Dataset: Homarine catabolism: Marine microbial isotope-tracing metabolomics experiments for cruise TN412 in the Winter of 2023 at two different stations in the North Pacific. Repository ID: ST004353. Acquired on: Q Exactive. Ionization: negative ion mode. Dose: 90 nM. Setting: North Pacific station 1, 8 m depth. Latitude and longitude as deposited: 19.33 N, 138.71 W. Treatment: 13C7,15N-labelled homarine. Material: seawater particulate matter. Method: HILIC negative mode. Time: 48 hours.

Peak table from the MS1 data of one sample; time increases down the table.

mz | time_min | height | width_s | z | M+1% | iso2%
79.956 | 0.07 | 1.8e5 | 6 | - | - | -
88.003 | 0.08 | 2.4e5 | 6 | - | - | -
228.070 | 0.08 | 2.1e5 | 4 | - | - | -
171.067 | 0.08 | 2.1e5 | 6 | - | - | -
99.008 | 0.08 | 1.6e5 | 4 | - | - | -
124.015 | 0.08 | 1.6e5 | 4 | - | - | -
68.996 | 0.08 | 8.8e4 | 4 | - | - | -
112.985 | 0.10 | 1.9e5 | 6 | - | - | -
109.941 | 0.10 | 1.7e5 | 5 | - | - | -
127.039 | 0.11 | 4.8e4 | 6 | - | - | -
98.948 | 0.13 | 1.1e5 | 6 | - | - | -
133.944 | 0.13 | 1.0e5 | 4 | - | - | -
286.890 | 0.13 | 4.6e4 | 6 | - | - | -
114.935 | 0.14 | 9.7e4 | 22 | - | - | -
230.936 | 0.14 | 9.3e4 | 16 | - | - | -
82.960 | 0.14 | 5.3e4 | 12 | - | - | -
348.388 | 0.16 | 9.9e4 | 10 | 2 | 58 | -
244.906 | 0.16 | 5.7e4 | 43 | - | - | -
473.283 | 0.16 | 5.7e4 | 9 | - | - | -
559.815 | 0.17 | 1.2e5 | 15 | - | - | -
738.759 | 0.17 | 6.2e4 | 13 | - | - | -
441.864 | 0.17 | 5.2e4 | 9 | - | - | -
295.907 | 0.19 | 1.2e5 | 19 | - | - | -
167.931 | 0.19 | 7.2e4 | 11 | - | - | -
123.970 | 0.19 | 6.2e4 | 14 | - | - | -
138.940 | 0.19 | 3.9e4 | 8 | - | - | -
163.062 | 0.22 | 1.1e5 | 7 | - | - | -
312.012 | 0.22 | 9.9e4 | 29 | - | - | -
190.943 | 0.22 | 9.2e4 | 19 | - | - | -
144.056 | 0.22 | 7.2e4 | 8 | - | - | -
96.056 | 0.22 | 6.5e4 | 24 | - | - | -
293.176 | 0.22 | 5.6e4 | 12 | - | - | -
771.742 | 0.22 | 5.4e4 | 8 | - | - | -
175.062 | 0.22 | 5.1e4 | 9 | - | - | -
94.029 | 0.22 | 3.0e4 | 7 | - | - | -
665.780 | 0.24 | 9.6e4 | 17 | - | - | -
61.027 | 0.24 | 7.1e4 | 10 | - | - | -
212.876 | 0.24 | 3.8e4 | 8 | - | - | -
61.004 | 0.25 | 1.3e5 | 12 | - | - | -
484.851 | 0.25 | 9.6e4 | 11 | - | - | -
204.913 | 0.25 | 7.9e4 | 16 | - | - | -
91.021 | 0.27 | 2.3e5 | 14 | - | - | -
214.080 | 0.29 | 1.7e5 | 23 | - | - | -
336.901 | 0.30 | 6.6e4 | 4 | - | - | -
88.987 | 0.32 | 4.1e4 | 21 | - | - | -
272.019 | 0.33 | 7.5e4 | 39 | - | - | -
310.878 | 0.33 | 4.6e4 | 30 | - | - | -
211.278 | 0.33 | 4.1e4 | 15 | - | - | -
311.169 | 0.33 | 4.0e4 | 8 | - | - | -
123.055 | 0.35 | 1.4e5 | 16 | - | - | -
122.035 | 0.35 | 6.7e4 | 12 | - | - | -
67.029 | 0.35 | 6.1e4 | 9 | - | - | -
239.140 | 0.37 | 5.0e4 | 9 | - | - | -
112.985 | 0.40 | 3.4e4 | 8 | - | - | -
685.776 | 0.41 | 1.1e5 | 10 | - | - | -
111.055 | 0.43 | 1.0e5 | 16 | - | - | -
136.051 | 0.46 | 1.5e5 | 9 | - | - | -
186.078 | 0.46 | 6.1e4 | 13 | - | - | -
140.977 | 0.48 | 1.6e5 | 15 | - | - | -
61.017 | 0.49 | 1.1e5 | 15 | - | - | -
88.003 | 0.49 | 3.2e4 | 4 | - | - | -
162.067 | 0.51 | 4.8e4 | 7 | - | - | -
416.842 | 0.51 | 4.3e4 | 19 | - | - | -
131.035 | 0.52 | 9.0e4 | 15 | - | - | -
108.056 | 0.52 | 6.0e4 | 13 | - | - | -
61.027 | 0.54 | 7.6e4 | 27 | - | - | -
293.177 | 0.56 | 6.3e4 | 14 | - | - | -
250.036 | 0.56 | 4.0e4 | 18 | - | - | -
791.741 | 0.56 | 3.6e4 | 13 | - | - | -
632.793 | 0.57 | 7.9e4 | 5 | - | - | -
738.759 | 0.59 | 6.0e4 | 22 | - | - | -
124.001 | 0.60 | 6.7e4 | 17 | - | - | -
99.925 | 0.60 | 3.8e4 | 15 | - | - | -
121.051 | 0.62 | 1.7e5 | 10 | - | - | -
148.051 | 0.62 | 1.2e5 | 10 | - | - | -
122.035 | 0.62 | 1.2e5 | 5 | - | - | -
131.035 | 0.62 | 1.1e5 | 19 | - | - | -
118.040 | 0.62 | 1.1e5 | 4 | - | - | -
159.067 | 0.62 | 1.0e5 | 4 | - | - | -
162.067 | 0.62 | 6.3e4 | 19 | - | - | -
61.027 | 0.64 | 7.6e4 | 9 | - | - | -
283.630 | 0.64 | 4.6e4 | 33 | - | - | -
211.278 | 0.64 | 4.2e4 | 19 | - | - | -
212.876 | 0.64 | 3.7e4 | 14 | - | - | -
139.937 | 0.64 | 3.3e4 | 11 | - | - | -
61.115 | 0.65 | 1.7e5 | 18 | - | - | -
121.040 | 0.67 | 4.8e4 | 11 | - | - | -
141.001 | 0.68 | 1.0e5 | 38 | - | - | -
116.933 | 0.68 | 3.4e4 | 19 | - | - | -
138.066 | 0.70 | 7.8e4 | 21 | - | - | -
100.003 | 0.70 | 2.8e4 | 14 | - | - | -
92.024 | 0.74 | 2.2e5 | 7 | - | - | -
186.078 | 0.74 | 7.3e4 | 11 | - | - | -
238.128 | 0.74 | 4.0e4 | 25 | - | - | -
135.067 | 0.74 | 3.5e4 | 6 | - | - | -
84.044 | 0.74 | 2.7e4 | 8 | - | - | -
336.328 | 0.76 | 8.4e4 | 71 | - | - | -
151.039 | 0.78 | 4.1e4 | 53 | - | - | -
101.982 | 0.78 | 3.8e4 | 9 | - | - | -
87.019 | 0.78 | 3.3e4 | 8 | - | - | -
